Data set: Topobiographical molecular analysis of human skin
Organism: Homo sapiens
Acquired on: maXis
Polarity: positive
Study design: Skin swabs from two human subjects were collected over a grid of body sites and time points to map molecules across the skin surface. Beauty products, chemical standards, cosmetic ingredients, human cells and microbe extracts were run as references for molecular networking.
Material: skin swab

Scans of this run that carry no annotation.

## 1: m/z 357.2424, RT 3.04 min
m/z = 105.033,133.087,163.075,177.113,188.104,210.117,232.129,254.140,309.189,340.208,340.713,341.212,343.155,348.724,349.223,351.200,351.702,352.209
abundance = 15.1,10.9,24.2,7.8,22.3,9.3,9.1,12.6,7.4,97.1,21.7,6.8,6.6,55.0,20.3,100.0,35.9,7.8

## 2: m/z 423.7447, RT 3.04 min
m/z = 167.068,233.077,241.133,265.137,329.230,391.197,393.205,401.672,404.231,404.733,405.188,412.746,413.248,413.750,415.224,415.724,416.722,419.232
abundance = 13.3,19.4,9.3,21.1,10.8,10.4,13.3,9.7,16.1,13.6,14.0,50.9,26.9,10.0,100.0,30.1,17.2,10.0

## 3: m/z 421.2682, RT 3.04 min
m/z = 129.057,133.087,233.075,235.095,265.105,266.110,274.145,382.739,387.189,391.202,404.234,404.733,405.184,412.747,413.243,413.748,415.225,415.724
abundance = 10.7,12.9,27.7,14.8,17.0,12.2,14.0,11.8,10.7,17.0,29.5,13.3,15.9,59.8,18.8,28.8,100.0,34.7

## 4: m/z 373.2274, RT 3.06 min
m/z = 96.090,109.103,110.109,124.083,133.090,135.118,136.120,137.094,144.076,147.046,151.143,155.102,175.148,193.158,211.170,212.172,221.143,289.079
abundance = 9.7,32.7,9.3,10.4,15.6,14.1,10.0,9.7,17.5,13.0,14.1,11.9,26.8,76.2,100.0,16.4,12.6,10.8

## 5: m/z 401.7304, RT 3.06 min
m/z = 99.045,133.086,252.127,296.156,307.174,331.172,382.223,382.721,383.221,384.739,390.734,391.234,392.748,393.211,393.710,394.212,395.228,401.725
abundance = 9.7,19.6,9.9,9.7,11.2,10.4,38.6,14.9,11.9,10.3,35.9,27.6,15.9,100.0,51.0,19.1,24.4,23.2

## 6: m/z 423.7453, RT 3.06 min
m/z = 99.044,133.085,252.127,261.110,261.134,355.150,382.214,404.236,405.237,412.745,413.248,413.750,415.224,415.723,416.224,421.167,421.261,422.185
abundance = 15.8,11.5,13.3,19.4,19.4,10.8,11.2,15.8,11.9,41.4,14.7,29.9,100.0,49.3,12.2,13.7,13.0,16.9

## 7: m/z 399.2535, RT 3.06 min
m/z = 133.085,177.114,219.121,263.146,265.147,305.154,375.204,382.220,382.722,383.221,384.236,390.732,391.231,391.734,392.745,393.211,393.713,394.215
abundance = 14.3,7.8,6.6,8.8,6.2,6.8,6.8,48.8,28.9,8.8,8.5,70.8,32.3,9.1,13.9,100.0,48.8,7.5

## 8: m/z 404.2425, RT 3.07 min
m/z = 133.084,230.113,274.144,285.161,296.155,347.166,349.181,371.193,384.231,393.210,393.254,393.711,394.215,395.227,395.731,401.193,401.725,402.225
abundance = 17.8,15.8,14.8,16.3,13.9,14.1,13.2,11.7,12.2,100.0,16.7,87.4,40.1,53.8,15.4,16.1,27.8,22.3

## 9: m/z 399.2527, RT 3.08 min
m/z = 133.086,177.111,219.122,252.126,274.141,296.151,347.176,382.221,382.723,383.224,384.237,390.732,391.235,391.735,392.751,393.211,393.711,394.211
abundance = 13.2,11.5,8.1,11.3,4.9,5.4,5.7,45.7,22.2,8.3,11.7,70.5,26.0,8.2,8.5,100.0,29.3,5.9

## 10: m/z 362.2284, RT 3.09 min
m/z = 102.069,105.033,106.036,124.082,133.087,146.094,155.099,163.076,164.077,177.113,199.125,207.173,221.140,243.153,265.165,305.157,340.209,360.204
abundance = 11.1,11.3,10.5,12.4,81.9,11.6,19.1,39.1,12.4,100.0,38.8,9.4,43.4,40.4,25.9,8.4,13.5,12.9

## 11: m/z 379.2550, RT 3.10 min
m/z = 133.087,166.090,177.112,199.127,221.138,232.129,243.152,254.143,329.185,362.223,362.725,370.734,371.237,371.736,373.214,373.719,374.222,379.252
abundance = 14.1,11.3,8.0,11.3,11.2,13.0,12.4,10.1,8.6,44.8,11.7,62.0,23.2,10.8,100.0,26.0,14.4,20.8

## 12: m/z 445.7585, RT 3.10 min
m/z = 111.046,145.021,177.108,274.142,282.141,329.699,347.171,391.195,393.207,426.249,426.759,429.096,434.761,435.258,437.238,437.737,438.243,443.271
abundance = 9.9,7.1,9.9,11.2,7.9,7.4,7.1,12.9,8.8,26.0,12.9,8.8,43.6,25.8,100.0,36.2,9.6,9.3

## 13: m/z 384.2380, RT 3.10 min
m/z = 102.065,133.087,155.099,177.113,188.105,210.119,221.138,232.128,254.144,276.155,351.200,373.214,373.715,374.217,374.717,381.198,381.725,382.224
abundance = 10.1,22.0,14.7,28.5,13.2,10.3,9.4,11.5,16.1,18.4,9.4,100.0,44.6,17.4,8.4,8.6,17.8,12.8

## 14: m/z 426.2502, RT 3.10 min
m/z = 133.086,219.117,241.135,265.139,278.028,283.171,285.159,305.159,329.183,339.115,349.179,391.192,407.206,415.219,415.724,416.230,423.742,424.240
abundance = 49.1,32.5,52.5,31.7,22.5,22.5,36.7,30.8,32.5,24.2,24.2,30.0,23.3,99.1,49.1,29.1,53.3,100.0

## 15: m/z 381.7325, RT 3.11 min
m/z = 133.085,134.088,175.097,177.114,188.103,221.137,243.154,274.163,276.157,285.161,362.221,362.726,363.216,363.716,370.736,371.233,373.213,373.718
abundance = 24.4,11.2,9.0,20.4,8.2,8.6,6.8,6.4,9.0,6.8,24.6,24.2,6.6,6.0,14.8,16.4,100.0,22.0

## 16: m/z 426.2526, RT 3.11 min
m/z = 133.085,177.114,213.113,243.123,252.121,263.148,274.143,285.159,307.174,318.667,391.200,415.223,415.724,416.230,423.205,423.743,424.233,424.732
abundance = 39.5,24.1,11.9,13.8,11.5,31.4,28.4,18.8,18.4,12.3,13.8,100.0,53.3,17.2,13.0,11.5,21.1,17.6

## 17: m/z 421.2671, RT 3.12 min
m/z = 99.044,100.052,133.087,221.140,230.118,251.081,252.132,274.146,296.152,318.165,347.166,404.232,404.734,412.747,413.249,413.749,415.223,415.725
abundance = 6.0,7.7,16.8,7.3,10.5,6.5,6.5,7.3,7.0,6.8,6.2,34.0,29.4,72.8,29.1,11.6,100.0,42.4

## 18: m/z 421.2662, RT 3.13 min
m/z = 100.052,133.085,177.111,274.140,285.159,329.183,393.209,404.233,404.737,405.236,412.746,413.247,413.748,414.763,415.224,415.726,416.223,421.261
abundance = 5.7,11.1,5.0,9.6,5.2,5.1,9.6,38.4,11.1,5.9,56.0,48.3,9.1,7.6,100.0,39.6,6.9,19.9

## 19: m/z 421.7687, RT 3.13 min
m/z = 99.044,133.086,177.116,307.174,318.167,340.180,360.715,404.232,404.733,406.245,412.745,413.246,413.749,414.758,415.224,415.725,416.230,417.240
abundance = 6.7,8.9,5.5,9.2,5.5,5.5,5.5,25.3,6.8,8.1,50.2,27.8,12.6,15.8,100.0,32.4,10.9,5.8

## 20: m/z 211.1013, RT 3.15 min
m/z = 91.901,105.033,106.036,107.087,113.024,149.060,149.105,149.163,150.061,153.061,153.090,163.147,175.095,191.120,209.080
abundance = 4.5,47.2,6.0,4.5,4.1,100.0,4.7,4.3,10.9,4.7,4.3,4.9,6.2,4.5,4.1

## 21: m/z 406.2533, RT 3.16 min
m/z = 133.086,144.076,177.113,199.123,210.117,221.137,232.135,243.152,254.145,307.178,371.218,395.226,395.729,396.230,396.724,403.208,403.737,404.239
abundance = 37.7,14.4,53.9,13.4,18.3,32.7,9.2,9.5,15.1,14.4,9.5,100.0,88.4,39.4,13.7,25.0,29.9,34.5

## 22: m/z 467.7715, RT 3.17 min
m/z = 133.082,207.127,241.138,261.104,327.203,359.707,437.238,448.263,456.770,457.275,457.778,459.254,459.751,460.252,465.086,465.204,465.289,465.783
abundance = 18.2,12.7,11.0,12.7,13.1,11.0,13.6,16.1,57.6,22.9,21.6,100.0,36.9,17.4,14.0,12.7,25.4,18.2

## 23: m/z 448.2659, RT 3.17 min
m/z = 111.045,133.085,134.094,177.111,233.077,239.087,274.140,296.148,305.158,347.172,393.210,437.238,437.739,438.241,445.221,445.750,446.249,446.749
abundance = 23.7,30.7,21.9,24.7,33.5,17.2,20.5,19.1,25.1,22.8,17.7,79.1,100.0,83.3,19.5,71.1,39.5,31.6

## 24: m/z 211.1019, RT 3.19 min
m/z = 95.087,105.034,106.040,123.046,137.134,148.087,149.060,150.063,153.095,186.044,188.960,201.074
abundance = 2.3,38.9,2.6,2.2,2.4,2.2,100.0,11.8,2.5,2.1,2.5,2.2

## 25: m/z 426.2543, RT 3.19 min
m/z = 111.043,133.086,155.067,177.112,207.121,219.121,221.133,241.136,263.149,285.164,305.160,307.672,351.200,415.265,417.240,417.744,423.276,426.248
abundance = 11.9,20.3,10.4,11.1,11.9,16.2,11.1,20.3,25.3,36.2,15.7,10.6,12.9,13.2,30.1,16.7,11.9,100.0

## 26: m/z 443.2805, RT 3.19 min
m/z = 133.085,221.135,233.078,234.082,263.148,274.140,285.171,349.181,391.196,423.201,426.249,426.747,427.253,434.761,435.263,435.759,437.237,437.738
abundance = 9.4,4.4,100.0,15.3,3.7,4.9,3.6,10.3,3.6,4.2,22.6,9.9,5.4,39.0,27.3,8.7,56.6,10.1

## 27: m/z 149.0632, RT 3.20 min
m/z = 105.033,105.072,106.037,125.048,141.054,149.060
abundance = 81.1,4.3,8.0,4.1,4.1,100.0

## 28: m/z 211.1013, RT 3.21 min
m/z = 105.035,106.037,121.067,123.046,149.060,150.063,151.066,170.085,170.989,174.989,193.128,209.152
abundance = 51.2,4.6,2.1,2.2,100.0,12.7,2.8,2.8,2.2,2.3,2.1,2.2

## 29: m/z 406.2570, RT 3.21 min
m/z = 112.081,124.078,133.086,155.101,175.095,177.114,178.115,190.131,199.125,221.140,233.068,243.151,265.166,283.181,327.205,362.722,379.118,395.235
abundance = 15.1,19.3,64.5,30.1,25.3,57.2,33.7,15.1,48.8,100.0,21.7,98.2,26.5,22.9,16.9,25.9,16.3,23.5

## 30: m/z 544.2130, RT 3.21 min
m/z = 125.060,133.086,137.058,153.056,154.062,177.110,181.050,182.052,185.080,195.121,199.059,233.082,272.151,287.149,325.095,337.104,343.103,507.504
abundance = 10.7,17.3,6.9,18.0,6.7,7.8,100.0,12.4,24.2,6.9,22.5,9.3,7.5,8.2,6.5,49.3,40.0,6.5

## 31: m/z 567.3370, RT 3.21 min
m/z = 133.086,164.075,177.112,181.050,239.145,261.126,343.106,349.188,459.222,463.261,470.271,556.308,556.809,557.311,564.286,564.819,565.321,565.812
abundance = 25.9,14.6,31.1,26.4,15.1,18.4,17.4,19.8,17.0,17.4,16.5,89.1,44.8,17.9,81.6,100.0,96.2,18.4

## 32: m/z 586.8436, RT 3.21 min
m/z = 133.087,173.080,177.110,223.095,262.137,283.177,437.234,492.300,525.292,567.323,575.842,576.343,576.844,578.316,578.821,579.318,584.355,584.854
abundance = 44.9,27.1,25.6,20.9,27.1,33.3,26.4,21.7,41.1,60.4,100.0,31.0,34.9,99.2,45.7,50.4,82.9,44.2

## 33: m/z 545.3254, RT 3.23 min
m/z = 135.075,167.037,181.050,182.052,185.082,233.079,283.183,287.154,337.103,338.110,343.102,344.105,404.230,525.286,527.185,534.295,534.798,543.599
abundance = 10.9,10.1,89.9,18.9,21.0,16.9,10.9,13.3,100.0,18.1,56.4,12.5,10.1,10.9,28.2,23.8,14.9,11.3

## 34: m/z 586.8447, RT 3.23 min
m/z = 111.046,133.088,195.120,217.108,230.116,287.153,305.158,438.243,470.776,481.268,567.317,567.820,567.855,575.845,578.323,578.823,584.358,584.854
abundance = 23.5,24.7,16.7,27.2,16.7,19.1,21.6,29.6,19.1,31.5,43.2,30.9,25.3,79.6,100.0,77.2,40.1,19.7

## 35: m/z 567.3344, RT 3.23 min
m/z = 177.112,181.047,207.139,233.075,265.154,327.208,349.183,365.143,437.232,545.319,556.310,556.810,557.313,557.817,564.301,564.821,565.319,565.818
abundance = 20.7,13.8,18.1,12.1,18.1,19.0,19.8,12.9,12.9,15.1,56.0,20.3,19.8,14.7,36.6,100.0,43.5,33.2

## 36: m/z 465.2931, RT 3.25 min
m/z = 122.065,133.081,315.689,349.190,359.725,360.218,441.281,448.259,448.762,451.087,456.774,457.273,457.770,458.290,459.254,459.750,460.241,463.206
abundance = 9.9,14.7,10.3,11.5,10.3,11.1,11.1,34.5,17.1,10.3,100.0,33.7,13.9,11.9,42.5,37.3,13.5,13.9

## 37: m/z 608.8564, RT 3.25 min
m/z = 133.087,305.155,349.187,365.142,393.210,437.237,438.246,481.270,589.342,589.832,591.289,597.854,598.355,600.334,600.836,606.372,606.878,608.848
abundance = 16.2,12.5,12.7,7.9,17.0,12.7,7.7,10.3,8.3,7.9,9.5,19.0,11.3,33.3,26.0,48.3,28.9,100.0

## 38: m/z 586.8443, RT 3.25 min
m/z = 111.043,131.075,133.086,195.125,199.098,239.148,393.201,437.235,481.267,567.332,575.843,576.342,576.852,578.322,578.823,579.324,584.354,584.857
abundance = 14.9,13.9,24.9,23.1,19.2,19.6,23.1,17.1,16.7,38.4,58.0,38.1,16.4,100.0,61.9,49.1,55.5,45.5

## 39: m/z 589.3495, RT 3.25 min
m/z = 133.087,261.135,283.177,288.147,305.162,327.202,349.182,393.009,393.207,437.236,548.271,578.320,578.823,579.315,586.299,586.828,587.331,587.837
abundance = 28.6,16.5,9.5,11.1,13.0,9.8,18.7,10.2,22.5,11.7,16.5,83.8,66.7,16.5,53.7,100.0,86.1,34.6

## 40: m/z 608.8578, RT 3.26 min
m/z = 133.087,137.057,155.070,261.133,305.155,331.175,350.181,437.235,481.264,525.286,597.854,598.358,600.333,600.827,601.336,601.838,606.371,606.871
abundance = 25.5,13.9,15.2,13.6,14.6,13.2,12.6,18.9,23.5,13.2,62.3,46.4,100.0,34.1,25.8,12.6,87.5,63.6

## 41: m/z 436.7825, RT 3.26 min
m/z = 133.085,177.113,188.103,199.124,208.137,221.139,232.128,243.150,252.169,265.165,276.156,296.193,327.198,414.771,428.261,428.762,429.266,435.234
abundance = 53.7,32.0,36.6,42.9,16.0,32.6,19.4,23.4,19.4,17.7,17.7,16.0,17.7,25.7,100.0,56.0,20.6,24.6

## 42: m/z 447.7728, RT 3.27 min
m/z = 133.086,177.111,188.100,221.138,254.143,309.197,384.234,414.758,428.256,428.757,436.772,437.238,437.277,439.253,439.757,440.258,445.287,445.780
abundance = 20.0,22.3,12.3,14.4,12.6,10.3,11.7,12.9,22.0,13.2,35.2,11.7,14.4,100.0,66.6,12.9,18.8,10.6

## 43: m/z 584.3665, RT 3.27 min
m/z = 133.087,261.132,305.150,349.185,354.213,393.210,437.238,463.256,477.229,491.251,564.281,567.322,575.845,576.350,577.341,578.320,578.821,579.337
abundance = 33.2,19.7,42.1,20.2,18.0,24.2,20.8,22.5,18.0,19.7,24.2,23.6,76.9,52.2,19.7,100.0,45.5,37.6

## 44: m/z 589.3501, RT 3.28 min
m/z = 133.088,177.112,179.132,243.120,283.182,382.222,393.209,437.238,438.244,567.345,578.323,578.785,578.822,579.320,586.308,586.833,587.335,587.836
abundance = 28.5,20.3,15.3,17.4,12.0,13.6,19.4,15.3,14.5,17.4,50.4,14.5,25.6,28.9,29.3,100.0,57.9,39.3

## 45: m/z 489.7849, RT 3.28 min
m/z = 99.043,133.087,177.115,243.116,275.142,391.196,435.224,437.241,470.272,478.788,479.246,479.285,479.891,481.265,481.765,482.273,487.300,487.801
abundance = 14.9,16.3,8.9,9.1,10.1,8.9,10.6,10.1,22.3,46.0,11.0,28.8,9.4,100.0,55.6,14.1,42.0,13.9

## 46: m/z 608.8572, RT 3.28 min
m/z = 133.087,134.089,155.069,261.130,283.177,349.185,393.208,394.213,589.339,597.855,598.360,598.860,599.852,600.335,600.829,601.338,606.371,606.871
abundance = 33.9,11.1,11.1,15.5,14.9,19.6,16.1,11.1,16.1,76.0,50.3,11.7,12.9,100.0,76.3,19.6,52.9,84.5

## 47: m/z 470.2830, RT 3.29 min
m/z = 89.059,133.087,177.109,221.141,239.149,243.124,261.126,263.148,307.171,309.177,329.187,330.190,351.201,426.253,459.258,461.269,467.803,470.277
abundance = 15.6,34.9,21.8,13.5,14.5,15.6,13.5,13.5,16.3,13.1,18.7,13.5,16.3,19.7,21.1,29.4,13.1,100.0

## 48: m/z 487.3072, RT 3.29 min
m/z = 133.085,195.126,196.107,349.182,391.195,427.106,470.277,472.265,478.786,478.847,479.287,479.789,480.074,481.263,481.766,482.265,485.272,485.776
abundance = 12.8,9.3,12.4,18.3,10.3,9.7,23.8,8.3,59.7,8.3,73.4,23.4,8.6,100.0,27.2,9.0,10.0,9.0

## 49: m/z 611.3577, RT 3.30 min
m/z = 111.042,133.084,177.114,217.106,243.123,261.132,305.156,393.204,437.237,481.265,514.802,600.334,600.836,601.339,608.321,608.848,609.349,609.851
abundance = 5.6,7.1,6.1,6.0,5.3,5.9,7.3,5.1,5.8,10.6,5.1,40.0,22.0,15.2,34.2,100.0,70.2,34.5

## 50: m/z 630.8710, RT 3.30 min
m/z = 133.086,177.113,217.105,305.159,349.184,393.210,437.240,438.248,481.261,589.337,619.869,620.372,620.881,622.346,622.852,623.354,628.383,628.885
abundance = 48.4,32.5,16.7,19.6,18.8,18.3,22.9,17.1,25.4,18.3,39.6,37.5,27.9,100.0,51.7,21.3,76.7,78.0

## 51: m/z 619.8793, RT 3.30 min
m/z = 113.060,133.087,177.110,178.115,195.134,198.120,269.153,295.062,303.135,339.280,522.807,536.313,588.845,589.325,611.354,611.856,612.362,617.330
abundance = 24.5,82.3,23.5,23.5,23.5,23.5,24.5,23.5,27.5,26.5,26.5,26.5,44.1,25.5,100.0,52.9,43.1,52.9

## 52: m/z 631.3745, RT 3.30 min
m/z = 133.088,261.131,305.156,349.188,393.215,481.259,482.266,565.287,591.298,619.872,620.367,620.870,622.349,622.852,623.350,628.384,628.882,629.389
abundance = 31.4,17.1,25.3,24.5,22.0,22.9,26.5,21.6,19.6,36.7,53.5,21.2,84.1,76.8,57.1,100.0,52.7,44.9

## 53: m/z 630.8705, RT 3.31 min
m/z = 113.061,133.086,221.135,243.124,261.132,305.156,437.237,525.289,536.313,611.359,619.872,620.371,620.875,622.347,622.844,623.351,628.384,628.885
abundance = 11.3,29.3,8.1,11.3,14.1,27.1,12.6,13.2,8.6,9.4,49.2,46.6,9.8,69.0,43.8,17.5,100.0,71.2

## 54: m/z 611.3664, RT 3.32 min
m/z = 111.045,133.084,134.090,155.070,217.104,239.153,331.179,393.207,437.238,514.297,525.294,586.307,600.335,600.832,608.322,608.849,609.349,609.848
abundance = 9.4,14.7,9.9,12.2,10.1,8.7,12.4,12.4,23.4,12.9,11.0,9.0,45.7,24.8,15.6,81.8,100.0,35.6

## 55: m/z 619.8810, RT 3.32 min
m/z = 133.086,175.084,195.120,233.084,261.131,272.149,287.148,305.156,336.101,337.102,349.182,481.257,556.820,569.307,593.820,611.364,611.861,617.307
abundance = 100.0,24.7,37.1,26.8,41.2,25.8,65.0,24.7,25.8,35.1,59.8,39.2,24.7,27.8,24.7,79.4,52.6,25.8

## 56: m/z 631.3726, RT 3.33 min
m/z = 133.086,221.137,239.150,305.157,393.211,437.235,481.261,611.357,619.870,620.370,620.865,622.349,622.849,623.348,623.852,628.385,628.886,629.386
abundance = 44.4,14.1,13.3,14.9,34.5,16.6,12.1,17.6,49.1,68.9,20.0,100.0,58.8,28.7,12.7,88.1,93.5,35.8

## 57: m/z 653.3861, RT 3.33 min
m/z = 133.086,177.114,243.123,337.104,349.185,393.207,437.236,463.255,481.263,521.262,525.292,641.888,642.384,644.362,644.864,650.398,650.896,651.390
abundance = 50.8,26.0,21.0,23.1,32.8,37.8,37.4,17.6,33.2,19.7,21.8,65.5,24.8,85.3,37.8,100.0,74.4,46.2

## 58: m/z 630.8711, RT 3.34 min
m/z = 133.086,155.071,177.115,217.105,305.156,349.185,393.206,437.234,481.262,525.280,619.871,620.367,620.867,622.353,622.850,623.353,628.381,628.887
abundance = 41.7,15.0,16.9,20.9,20.6,13.6,36.4,31.6,14.7,14.4,67.1,54.0,28.3,50.8,53.0,34.2,100.0,89.3

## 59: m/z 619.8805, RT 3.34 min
m/z = 133.085,157.086,177.115,203.108,262.145,305.160,317.153,393.211,405.222,412.276,437.234,492.278,567.326,590.897,601.109,611.356,611.854,612.357
abundance = 31.1,17.6,12.9,12.9,13.5,17.1,15.0,12.9,13.5,13.5,15.5,18.1,14.5,12.9,14.0,76.7,100.0,13.5

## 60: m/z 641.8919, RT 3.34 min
m/z = 133.087,134.087,195.122,241.126,243.123,305.154,307.676,349.184,360.218,393.224,477.573,567.292,633.367,633.884,638.319,638.839,639.343,641.883
abundance = 30.7,15.1,20.7,10.4,10.4,13.9,10.8,12.7,10.4,16.3,10.8,13.9,30.3,12.7,11.9,17.5,19.1,100.0

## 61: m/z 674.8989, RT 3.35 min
m/z = 117.069,133.086,195.126,261.135,283.173,349.182,365.136,393.210,437.234,652.337,653.339,663.897,664.401,666.375,666.881,668.391,672.408,672.913
abundance = 12.9,37.6,12.2,18.8,21.0,26.3,14.7,16.0,19.4,12.5,16.0,37.0,19.1,26.6,26.3,13.2,71.5,100.0

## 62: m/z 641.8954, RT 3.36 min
m/z = 111.047,125.060,133.085,157.091,177.114,219.139,235.174,243.119,287.148,349.186,437.232,481.258,633.368,633.876,634.375,638.851,639.835,640.331
abundance = 27.1,19.3,98.6,19.3,27.9,20.0,19.3,22.9,30.7,20.0,52.1,22.1,100.0,41.4,33.6,27.9,23.6,25.7

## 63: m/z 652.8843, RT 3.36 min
m/z = 133.086,177.111,283.176,305.155,349.183,393.204,437.234,481.259,525.279,633.871,641.883,642.383,642.891,643.397,644.361,644.862,650.397,650.898
abundance = 33.1,21.1,13.5,13.1,14.9,21.3,19.1,20.9,14.3,11.4,58.6,21.1,17.1,11.0,75.9,54.4,100.0,82.9

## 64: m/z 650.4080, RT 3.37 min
m/z = 133.086,177.113,261.132,283.175,305.156,331.178,393.211,437.237,481.261,483.268,525.290,569.318,633.866,641.883,642.388,642.888,644.356,644.862
abundance = 45.9,14.5,15.8,18.6,29.3,13.5,22.2,40.6,14.5,16.1,19.6,15.8,13.3,100.0,35.7,35.5,61.2,37.5

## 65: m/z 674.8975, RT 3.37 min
m/z = 133.085,243.119,261.129,327.200,349.187,365.141,437.231,481.262,525.290,655.881,663.899,664.392,664.898,665.405,666.375,666.873,672.408,672.912
abundance = 39.8,11.9,11.9,11.3,18.3,13.9,17.2,13.2,11.7,28.9,57.8,18.1,17.9,11.0,37.3,22.3,100.0,77.3

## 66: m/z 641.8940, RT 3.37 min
m/z = 111.045,113.063,133.085,177.110,239.150,243.128,261.130,305.153,313.169,327.203,353.209,437.236,481.259,526.290,569.322,633.364,633.865,634.382
abundance = 38.0,47.0,100.0,90.0,32.0,40.0,70.0,42.0,41.0,61.0,44.0,56.0,57.0,41.0,36.0,55.0,77.0,43.0

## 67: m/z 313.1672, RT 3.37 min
m/z = 105.033,147.099,149.021,149.058,183.033,183.108,185.094,209.117,211.075,212.075,223.074,232.095,279.133,280.187,293.165,311.142,311.222,311.265
abundance = 61.7,22.3,23.4,100.0,27.7,25.5,25.5,23.4,39.4,50.0,24.5,21.3,68.1,40.4,31.9,26.6,41.5,42.5

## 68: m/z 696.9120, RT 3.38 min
m/z = 133.087,177.109,287.151,327.204,349.186,393.205,437.237,481.257,525.293,569.319,602.846,677.389,685.910,686.402,688.381,688.891,694.421,694.925
abundance = 37.0,15.7,11.2,10.7,15.7,14.5,26.0,16.6,10.9,13.6,10.4,16.0,20.4,29.6,34.0,17.8,100.0,82.5

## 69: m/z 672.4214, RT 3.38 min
m/z = 125.061,133.085,177.112,181.047,217.107,305.160,344.106,393.209,397.246,437.236,481.266,525.282,635.348,663.895,664.401,664.899,666.375,666.884
abundance = 23.2,48.5,26.3,16.2,17.7,28.8,22.2,39.4,17.2,36.9,57.1,24.7,18.7,100.0,54.0,16.2,71.2,26.8

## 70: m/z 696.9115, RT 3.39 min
m/z = 111.045,133.087,135.075,177.112,217.100,393.210,437.234,481.262,525.289,569.310,685.909,686.406,686.908,687.415,688.385,688.893,694.421,694.922
abundance = 8.4,35.9,10.8,14.4,8.6,14.0,18.5,9.7,9.5,9.3,29.1,16.5,8.4,8.6,26.4,12.9,100.0,49.9

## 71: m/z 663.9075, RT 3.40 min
m/z = 133.086,177.113,199.097,239.146,261.128,305.155,327.206,349.186,393.205,419.225,437.240,438.242,525.283,655.386,655.886,660.329,661.351,662.337
abundance = 64.2,71.6,31.6,36.8,43.2,49.5,49.5,32.6,38.9,46.3,57.9,34.7,43.2,100.0,50.5,38.9,33.7,37.9

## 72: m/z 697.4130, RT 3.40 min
m/z = 133.086,199.093,217.111,349.179,376.209,393.206,394.215,437.231,481.262,525.290,685.908,686.409,688.387,688.882,689.392,694.422,694.924,695.428
abundance = 40.1,12.9,12.4,11.9,11.4,14.4,14.1,21.2,29.0,12.9,39.9,34.1,14.4,26.8,20.2,100.0,64.9,19.9

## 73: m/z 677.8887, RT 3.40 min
m/z = 133.087,177.112,337.099,349.184,365.139,375.197,437.233,481.265,525.286,569.304,570.318,666.375,666.874,667.380,674.359,674.886,675.387,675.890
abundance = 8.4,3.8,5.2,4.4,7.6,4.7,6.5,12.0,4.5,4.4,4.6,11.8,13.9,8.1,11.5,100.0,50.9,29.9

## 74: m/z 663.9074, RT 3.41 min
m/z = 133.085,137.060,177.113,195.120,199.098,287.149,331.177,331.861,337.108,393.203,481.261,525.282,526.270,573.656,655.378,655.871,662.366,663.899
abundance = 15.6,12.6,10.3,7.5,6.1,7.1,6.9,6.3,6.1,6.1,7.9,7.1,6.9,7.1,7.1,6.9,6.5,100.0
